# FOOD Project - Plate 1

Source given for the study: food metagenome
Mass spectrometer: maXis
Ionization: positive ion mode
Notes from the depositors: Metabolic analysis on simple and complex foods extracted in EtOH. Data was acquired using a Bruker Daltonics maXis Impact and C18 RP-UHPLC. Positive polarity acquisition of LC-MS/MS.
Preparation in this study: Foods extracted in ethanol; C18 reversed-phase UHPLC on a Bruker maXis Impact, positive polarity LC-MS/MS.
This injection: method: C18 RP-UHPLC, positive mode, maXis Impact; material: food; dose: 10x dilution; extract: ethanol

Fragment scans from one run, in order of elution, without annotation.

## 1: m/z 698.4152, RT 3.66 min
Peak m/z: 698.4157,586.3322,585.3295,568.3187,567.3192,540.3265,539.3234,488.2758,470.2629,469.2529,468.2493,455.2363,454.2336,440.2542,426.2384,357.1789,356.1674,355.1641,339.2051,321.1950,258.1105,230.1154,226.1201,211.1456,198.1252,183.1505,101.0719,70.0665
Int.: 1000,90,291,128,351,42,130,49,65,113,459,60,270,75,59,72,85,446,153,53,106,36,304,149,66,152,93,50

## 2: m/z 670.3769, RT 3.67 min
Peak m/z: 643.3850,632.8818,632.3819,627.3542,530.2964,524.3254,497.2504,431.2296,425.2545,370.7219,354.2169,303.1318,226.1202,218.1147,216.1366,216.0989,201.0883,200.1042,198.1254,197.1293,183.1510,169.1351,129.1030,115.0880,105.0670,101.0714,84.0453,70.0667
Int.: 571,213,293,177,490,290,189,205,284,422,510,250,762,536,635,645,1000,970,364,182,292,185,769,263,247,415,396,431

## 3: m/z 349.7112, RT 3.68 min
Peak m/z: 339.2052,338.1372,327.1687,321.1937,311.1759,310.1424,258.1108,241.0832,240.0992,230.1152,227.1240,226.1202,211.1456,199.1268,198.1259,195.0775,183.1505,183.1159,140.1443,132.1029,129.0670,115.0875,102.0562,101.0717,86.0976,84.0455,72.0819,70.0668
Int.: 186,68,73,128,61,67,169,125,73,91,125,1000,308,62,462,69,293,132,60,297,83,383,96,274,650,303,193,262

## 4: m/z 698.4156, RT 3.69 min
Peak m/z: 698.4157,586.3319,585.3304,568.3174,567.3194,539.3242,488.2751,470.2642,469.2532,468.2494,455.2367,454.2338,440.2545,426.2388,357.1789,356.1678,355.1642,339.2049,321.1951,258.1102,231.1722,230.1156,226.1202,211.1457,198.1253,183.1507,101.0718,70.0670
Int.: 1000,106,323,144,371,141,51,77,121,498,72,317,86,69,85,98,538,182,67,137,44,45,373,173,76,169,114,66

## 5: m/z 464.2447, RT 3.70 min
Peak m/z: 424.2429,423.2392,366.2180,365.2230,338.2285,337.2268,269.1639,261.1255,252.1357,245.1300,240.1735,233.1301,218.1373,217.1355,193.0979,183.1507,157.0802,156.0783,155.0827,137.0789,136.0768,127.0879,120.0821,119.0509,110.0724,91.0553,86.0975,70.0666
Int.: 38,169,130,110,58,273,68,102,132,111,70,143,63,423,85,182,65,787,434,76,1000,98,213,56,215,40,39,202

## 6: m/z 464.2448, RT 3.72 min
Peak m/z: 423.2395,399.2086,366.2164,365.2234,338.2295,337.2265,269.1642,261.1251,252.1364,245.1301,240.1727,233.1306,218.1384,217.1355,193.0992,183.1506,157.0811,156.0787,155.0822,137.0793,136.0768,129.1031,127.0867,120.0817,119.0500,110.0718,86.0978,70.0669
Int.: 159,43,118,126,64,254,96,105,117,125,92,157,56,432,60,227,70,1000,409,94,998,47,106,220,59,262,60,299

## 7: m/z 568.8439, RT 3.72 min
Peak m/z: 553.3423,469.2552,468.2508,440.2552,409.2107,371.1967,356.2216,340.2099,339.2042,338.1367,329.1847,328.2273,243.1376,231.1196,230.1155,227.1227,226.1198,213.0889,198.1244,197.1293,183.1502,169.1355,136.0771,133.0620,129.1035,115.0881,86.0971,70.0667
Int.: 41,79,291,34,33,34,27,35,206,81,30,76,42,110,1000,63,263,132,71,106,36,214,44,80,101,29,59,120

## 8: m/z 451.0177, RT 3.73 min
Peak m/z: 404.2534,374.1742,333.1951,326.1737,315.1708,276.1577,258.1458,245.1310,240.1370,228.1073,227.1044,218.1386,217.1355,201.1247,199.1097,186.1256,171.1149,169.0985,147.1139,143.1186,141.1029,130.0874,129.1032,121.0850,120.0819,84.0820,72.0820,70.0663
Int.: 101,90,107,251,130,142,195,346,130,97,816,134,997,113,438,451,147,131,82,345,156,97,1000,87,756,229,199,306

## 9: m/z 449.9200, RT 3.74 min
Peak m/z: 404.2515,374.1724,333.1957,326.1743,315.1700,276.1559,258.1461,245.1302,240.1359,228.1078,227.1044,218.1371,217.1351,201.1239,199.1094,186.1248,171.1137,169.0981,147.1149,143.1191,141.1041,130.1064,130.0874,129.1030,120.0819,84.0818,72.0822,70.0666
Int.: 83,85,98,231,104,125,206,296,127,103,808,104,825,111,510,403,131,148,95,367,184,86,113,1000,908,236,262,428

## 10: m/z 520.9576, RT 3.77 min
Peak m/z: 462.2389,360.2253,333.1950,326.1736,315.1696,263.1418,261.1260,245.1305,240.1366,233.1299,228.1074,227.1041,218.1378,217.1352,199.1090,186.1251,171.1149,169.0984,143.1189,141.1037,136.0763,133.0617,129.1030,120.0817,110.0723,84.0818,72.0819,70.0669
Int.: 96,92,99,302,88,107,167,387,228,169,104,800,144,1000,485,264,153,87,360,90,431,138,850,539,87,158,231,396

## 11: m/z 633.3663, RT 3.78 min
Peak m/z: 633.3661,521.2836,520.2817,503.2628,502.2695,474.2724,423.2274,406.2032,405.2187,389.1864,340.2066,339.2050,321.1950,295.1679,292.1326,264.1360,247.1099,227.1244,226.1203,211.1447,198.1247,183.1502,136.0770,132.1028,115.0877,101.0720,86.0978,70.0668
Int.: 548,139,468,141,153,78,62,57,178,240,63,286,103,106,90,122,127,110,1000,239,194,256,89,167,93,191,68,120

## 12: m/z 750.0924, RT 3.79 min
Peak m/z: 624.3413,596.3466,585.3300,568.3015,567.3200,525.2720,497.2776,470.2645,454.2332,437.2095,426.2389,412.1834,396.2286,357.1794,355.1640,354.2174,327.1688,268.1670,258.1102,226.1204,201.0879,200.1047,198.1257,197.1299,185.1667,169.1351,115.0876,70.0666
Int.: 242,94,1000,83,52,196,57,42,468,42,100,42,49,55,816,38,55,39,64,661,51,62,114,41,75,54,85,67

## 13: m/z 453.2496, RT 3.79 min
Peak m/z: 436.2773,435.2749,401.2903,322.1903,305.1631,288.2051,253.1679,244.0945,228.1359,227.0681,226.0836,216.0994,209.0569,200.1407,199.0730,185.0570,181.0618,175.1203,171.0776,166.0875,157.0618,120.0819,112.0878,102.0559,88.0403,87.0564,86.0973,84.0455
Int.: 256,956,243,1000,675,555,478,492,285,323,336,728,240,665,467,224,375,476,351,278,571,322,240,581,292,381,708,238

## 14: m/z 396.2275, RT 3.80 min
Peak m/z: 323.1928,322.1898,306.1659,305.1631,294.1472,288.2054,263.1413,253.1679,226.0837,209.0571,200.1409,199.1818,199.0727,185.1048,183.1142,181.0619,175.1201,166.0875,157.0621,155.1191,139.0510,120.0816,115.0874,112.0876,102.0560,86.0975,84.0455,70.0665
Int.: 180,1000,111,650,550,636,172,455,229,199,359,139,271,202,438,463,503,211,152,223,196,306,142,235,347,551,641,116

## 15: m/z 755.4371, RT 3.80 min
Peak m/z: 755.4376,625.3441,624.3412,596.3457,587.3350,586.3324,585.3295,568.3042,567.3184,526.2745,525.2717,497.2762,455.2362,454.2330,437.2075,426.2376,396.2264,357.1773,356.1662,355.1641,327.1684,268.1678,258.1104,227.1228,226.1201,198.1250,115.0872,70.0666
Int.: 165,95,287,78,67,321,1000,87,41,54,209,55,114,488,38,98,50,61,132,775,52,34,54,72,618,109,70,45

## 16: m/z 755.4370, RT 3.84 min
Peak m/z: 755.4371,752.3776,625.3470,624.3380,596.3406,587.3344,586.3320,585.3289,568.3016,526.2740,525.2708,497.2755,490.2419,455.2361,454.2328,426.2385,396.2268,357.1728,356.1661,355.1637,263.1394,261.1242,258.1099,227.1234,226.1196,198.1247,115.0877,70.0669
Int.: 181,92,89,302,93,62,368,1000,109,65,230,61,71,110,518,92,60,64,148,809,73,57,72,79,701,128,101,58

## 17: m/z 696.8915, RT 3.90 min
Peak m/z: 696.8920,688.8893,688.3875,687.8857,569.3406,568.8405,568.3388,454.2320,437.2059,436.2217,409.2115,367.2349,355.1629,338.1379,310.2151,258.1094,241.0828,240.0991,230.1148,213.0882,212.1036,197.1292,195.0774,169.1344,167.0823,129.0666,116.0717,70.0665
Int.: 271,130,337,376,149,403,650,150,242,119,182,107,147,283,201,720,210,390,738,225,354,702,236,1000,131,119,160,156

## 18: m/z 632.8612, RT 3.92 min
Peak m/z: 632.8621,573.3171,568.3417,478.2681,467.2760,439.2605,421.2480,411.2589,410.2526,393.2511,385.2234,326.1735,308.1621,302.1521,280.1669,227.1039,210.0952,209.0934,199.1087,197.1298,185.1656,181.0973,169.1348,155.0821,116.0715,86.0973,72.0824,70.0668
Int.: 293,215,139,204,137,184,237,145,231,526,147,381,401,136,798,553,146,1000,789,446,191,603,779,340,639,298,331,343

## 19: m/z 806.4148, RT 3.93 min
Peak m/z: 806.4149,563.3090,562.3057,561.2779,560.2757,534.3109,490.2407,489.2375,420.2299,415.2366,393.1884,392.1854,318.1827,316.1671,296.1624,288.1721,247.1448,246.1183,245.1149,219.1501,218.1378,217.1345,169.0980,120.0813
Int.: 141,27,83,40,123,52,99,357,21,61,21,87,86,84,34,34,105,123,1000,78,21,142,67,86

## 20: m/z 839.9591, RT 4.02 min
Peak m/z: 839.9556,817.4451,816.4426,734.8823,734.3754,733.8842,653.3542,652.8488,652.3434,620.3567,530.7947,530.2864,408.1927,388.1872,377.2310,376.2224,261.1245,246.1332,245.1317,244.1298,227.1040,217.1342,214.1640,213.1600,185.1654,147.0771,136.0763,86.0970
Int.: 134,33,73,48,73,87,65,91,115,34,48,70,36,38,34,87,57,33,212,1000,47,174,48,357,236,127,243,34

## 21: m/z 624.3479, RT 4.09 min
Peak m/z: 622.0313,558.0193,548.3579,540.0070,477.9919,475.9953,435.2729,393.9714,358.1354,324.1920,322.1884,305.1611,244.0932,229.1190,228.1339,211.1078,202.1271,201.1236,200.1399,183.1132,156.1025,102.0551,86.0972
Int.: 1000,37,26,105,45,25,45,27,24,21,52,24,54,128,52,31,39,351,23,102,21,27,74

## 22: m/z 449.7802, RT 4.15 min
Peak m/z: 431.2541,430.2551,425.2135,413.2315,351.6792,273.1617,245.1857,245.1320,233.1650,226.1248,217.1346,214.1296,207.1162,205.0989,199.1795,183.1476,178.1055,177.1032,157.1099,156.0922,142.0972,136.0771,121.0846,120.0819,112.0856,87.0980,86.0973,70.0660
Int.: 95,193,58,69,91,48,242,50,65,56,66,105,44,232,58,68,109,1000,60,45,89,60,97,711,50,63,537,181

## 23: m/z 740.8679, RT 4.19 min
Peak m/z: 715.3936,714.3854,634.3505,633.3361,611.3279,610.8235,489.2373,479.7557,470.2803,392.1854,389.2207,374.1725,326.1689,264.1422,263.1396,261.0894,245.1285,233.0956,226.1557,218.1368,217.1341,209.0918,197.1272,185.0922,167.0821,166.0871,129.0996,70.0668
Int.: 50,128,41,79,79,100,50,39,40,52,46,46,49,159,1000,88,160,315,250,44,250,65,40,123,86,87,37,83

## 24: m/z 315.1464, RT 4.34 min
Peak m/z: 301.0857,286.1199,277.1198,260.0915,255.0615,254.0989,253.1001,250.0940,242.0794,235.1041,230.0946,228.1011,221.0951,176.0207,156.0708,149.0595,121.0813,120.0807,103.0552,72.0817,70.0662
Int.: 180,107,51,50,56,52,65,55,72,49,107,69,122,84,85,105,80,1000,155,201,51

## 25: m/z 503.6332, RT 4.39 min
Peak m/z: 441.2787,416.3033,389.1797,371.1979,334.1789,289.1499,284.1447,277.1562,260.1952,250.1626,249.1581,248.1099,233.1262,226.1148,221.0892,215.1364,194.1008,193.0978,137.0766,136.0756,130.1089,129.1016,119.0482,102.0540,101.0725,86.0972,70.0675
Int.: 25,32,26,42,43,32,25,27,29,27,112,27,32,48,38,43,39,143,74,1000,27,146,76,26,35,186,33

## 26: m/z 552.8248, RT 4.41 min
Peak m/z: 529.3443,515.3733,514.3718,402.2897,401.2877,371.1917,353.1818,334.1749,288.2029,271.1761,258.1083,253.1650,249.1596,243.1335,242.1488,240.0981,222.0935,221.0914,215.1381,214.1544,194.0996,193.0966,175.1180,137.0784,136.0753,129.0656,101.0706,86.0966
Int.: 67,48,185,38,192,121,51,91,205,110,127,68,44,119,39,65,45,353,99,54,130,1000,42,75,758,38,39,241

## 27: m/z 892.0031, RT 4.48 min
Peak m/z: 892.0045,787.3950,746.4418,745.9423,731.3794,730.3774,682.4238,681.9193,681.4178,617.2906,422.1734,421.1702,404.1434,343.2425,342.2382,326.1711,310.2108,293.1314,292.1284,275.1014,264.1337,258.1072,211.1437,197.1277,183.1488,181.0967,169.1326,136.0752
Int.: 793,97,74,115,85,196,110,217,291,107,175,714,75,79,426,85,120,179,1000,205,115,112,189,214,149,358,213,654

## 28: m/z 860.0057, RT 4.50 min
Peak m/z: 860.0068,851.5023,851.0010,850.4995,801.4673,800.9652,744.4227,731.9564,731.4555,730.9531,672.4150,616.3730,615.8726,567.3129,454.2287,441.3058,437.2024,409.2070,338.1335,310.2114,258.1075,240.0969,231.1696,230.1125,211.1433,197.1277,183.1484,169.1328
Int.: 1000,192,320,326,126,135,143,152,306,391,125,165,231,187,168,275,240,148,139,164,584,204,274,416,168,295,126,390

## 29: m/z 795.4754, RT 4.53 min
Peak m/z: 795.4760,737.4396,736.9366,680.8938,680.3940,566.3192,552.3220,496.2765,478.2659,441.3064,439.2544,421.2445,393.2487,326.1707,324.2273,308.1599,280.1650,231.1696,227.1016,211.1438,209.0914,199.1068,197.1279,183.1488,169.1328,86.0967,72.0817,70.0660
Int.: 1000,187,208,186,237,179,128,150,177,388,264,182,279,375,151,215,424,621,301,354,288,333,134,301,169,282,127,147

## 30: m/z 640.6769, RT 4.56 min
Peak m/z: 620.8475,595.8286,595.3240,525.9260,421.1730,293.1310,292.1292,275.1019,264.1335,258.0777,231.1704,230.1141,202.0855,197.1283,182.0992,181.0970,169.1331,147.0435,137.0786,136.0756,119.0482,86.0964,84.0460,70.0656
Int.: 23,26,26,28,38,40,208,58,36,41,32,28,29,31,40,331,65,61,93,1000,37,47,26,41
